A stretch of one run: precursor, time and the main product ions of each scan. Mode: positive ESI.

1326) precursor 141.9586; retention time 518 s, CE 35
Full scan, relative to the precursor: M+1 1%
98.0278 = 999; 113.9912 = 108

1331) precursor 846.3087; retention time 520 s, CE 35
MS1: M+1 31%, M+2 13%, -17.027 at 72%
324.2566 = 143; 748.1810 = 999

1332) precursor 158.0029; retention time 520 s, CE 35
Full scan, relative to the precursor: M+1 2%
107.0165 = 328; 114.0944 = 22
117.0197 = 999; 140.0089 = 21

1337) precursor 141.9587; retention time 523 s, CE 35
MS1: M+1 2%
98.0250 = 999; 114.0214 = 129

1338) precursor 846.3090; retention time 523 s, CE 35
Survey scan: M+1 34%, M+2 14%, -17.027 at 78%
325.0458 = 999; 733.0897 = 452
742.0822 = 192; 810.8970 = 563

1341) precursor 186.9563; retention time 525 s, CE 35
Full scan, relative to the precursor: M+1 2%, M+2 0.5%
88.0767 = 54; 97.0025 = 170
99.1342 = 20; 115.0612 = 277
124.9915 = 223; 129.0250 = 73
141.0437 = 40; 142.9980 = 283
145.9538 = 999; 163.9561 = 104
169.1303 = 58

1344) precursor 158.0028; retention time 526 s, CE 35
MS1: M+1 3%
107.0293 = 307; 114.0487 = 20
116.9944 = 999; 140.1048 = 30

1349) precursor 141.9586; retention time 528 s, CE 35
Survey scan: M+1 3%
98.0141 = 999; 114.0013 = 115

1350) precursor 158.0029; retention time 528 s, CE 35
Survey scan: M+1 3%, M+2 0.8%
107.0066 = 302; 117.0074 = 999
140.0936 = 32

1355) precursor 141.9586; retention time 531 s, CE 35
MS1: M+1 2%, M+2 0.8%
98.0780 = 999; 114.0043 = 94

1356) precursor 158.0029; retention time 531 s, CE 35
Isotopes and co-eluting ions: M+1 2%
107.0241 = 321; 117.0066 = 999
140.0865 = 28

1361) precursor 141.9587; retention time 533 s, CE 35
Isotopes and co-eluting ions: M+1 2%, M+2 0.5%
98.0281 = 999; 114.0352 = 113

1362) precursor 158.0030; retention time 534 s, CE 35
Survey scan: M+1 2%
107.0310 = 311; 114.1018 = 21
117.0312 = 999; 140.1098 = 36
148.9680 = 22

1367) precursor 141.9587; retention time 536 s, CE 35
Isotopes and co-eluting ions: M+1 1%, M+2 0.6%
98.0273 = 999; 114.0141 = 127

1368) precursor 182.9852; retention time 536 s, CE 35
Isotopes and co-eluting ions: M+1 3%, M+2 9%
123.1340 = 24; 139.0032 = 65
141.9686 = 999; 159.9164 = 27
165.0459 = 52

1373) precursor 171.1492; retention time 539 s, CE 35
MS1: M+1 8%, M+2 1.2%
72.0920 = 999; 85.9310 = 25
95.0411 = 25; 99.1201 = 25
101.0778 = 50; 108.9707 = 61
111.1449 = 66; 125.1462 = 95
130.1475 = 130; 135.1549 = 163
139.1562 = 66; 143.1450 = 119
150.9288 = 40; 153.0685 = 695

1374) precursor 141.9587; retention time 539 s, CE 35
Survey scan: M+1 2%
98.0276 = 999; 113.9558 = 100

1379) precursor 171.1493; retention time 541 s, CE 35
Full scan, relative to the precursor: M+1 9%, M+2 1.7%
89.1105 = 999; 135.1345 = 22

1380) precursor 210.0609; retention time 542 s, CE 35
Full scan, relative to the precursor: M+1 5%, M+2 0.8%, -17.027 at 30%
175.1019 = 67; 192.8482 = 999
193.9974 = 80

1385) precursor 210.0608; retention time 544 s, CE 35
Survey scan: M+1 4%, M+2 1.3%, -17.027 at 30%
175.0689 = 63; 192.8252 = 999
194.0012 = 54

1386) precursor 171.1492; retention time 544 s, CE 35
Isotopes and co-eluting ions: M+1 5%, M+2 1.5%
72.0727 = 999; 73.0993 = 129
125.0785 = 47; 129.1375 = 38
130.0004 = 71; 135.0295 = 97
143.1331 = 72; 153.1625 = 466
162.8002 = 31

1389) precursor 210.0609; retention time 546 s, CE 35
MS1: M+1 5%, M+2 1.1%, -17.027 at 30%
175.0356 = 91; 192.9562 = 999
194.0329 = 45

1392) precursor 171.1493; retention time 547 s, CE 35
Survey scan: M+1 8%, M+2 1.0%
92.9876 = 37; 101.1043 = 137
109.0201 = 46; 111.1400 = 86
127.0579 = 53; 130.0222 = 48
139.0036 = 58; 141.0282 = 49
143.1908 = 89; 147.9347 = 27
151.0080 = 36; 153.1020 = 999
154.1179 = 27; 159.0512 = 30

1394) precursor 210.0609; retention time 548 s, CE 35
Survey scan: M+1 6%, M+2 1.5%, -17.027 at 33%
175.1049 = 69; 191.0523 = 120
192.8302 = 999; 193.9743 = 31

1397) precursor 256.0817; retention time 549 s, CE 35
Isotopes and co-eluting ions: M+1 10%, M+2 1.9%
124.0887 = 999; 155.1132 = 20
220.8624 = 33; 238.0908 = 40

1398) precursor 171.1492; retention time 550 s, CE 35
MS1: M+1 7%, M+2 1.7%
72.1025 = 999; 73.0255 = 168
101.0969 = 78; 126.1240 = 42
127.1415 = 21; 129.0639 = 95
130.0854 = 85; 143.0999 = 50
148.1433 = 30; 149.8662 = 26
153.1444 = 577; 154.1994 = 28
156.0788 = 35

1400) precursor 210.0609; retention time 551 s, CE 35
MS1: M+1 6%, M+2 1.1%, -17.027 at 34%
175.0184 = 75; 191.0813 = 129
192.0788 = 146; 192.9921 = 999
194.0360 = 28

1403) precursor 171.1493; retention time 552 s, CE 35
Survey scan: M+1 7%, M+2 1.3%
89.0833 = 999; 153.0897 = 68

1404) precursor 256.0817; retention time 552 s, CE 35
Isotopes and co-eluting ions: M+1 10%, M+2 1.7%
124.1047 = 999; 155.1763 = 25
194.0447 = 21; 221.0323 = 31
237.8476 = 66

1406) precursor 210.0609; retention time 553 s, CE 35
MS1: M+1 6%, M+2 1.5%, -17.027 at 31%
175.0364 = 72; 191.0869 = 127
192.0679 = 149; 192.9609 = 999
194.0817 = 33

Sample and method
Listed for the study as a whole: Physcomitrium patens, blank sample
Acquired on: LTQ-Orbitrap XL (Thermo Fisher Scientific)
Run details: strain: Gransden; tissue: gametophore; organism: Physcomitrium patens
Data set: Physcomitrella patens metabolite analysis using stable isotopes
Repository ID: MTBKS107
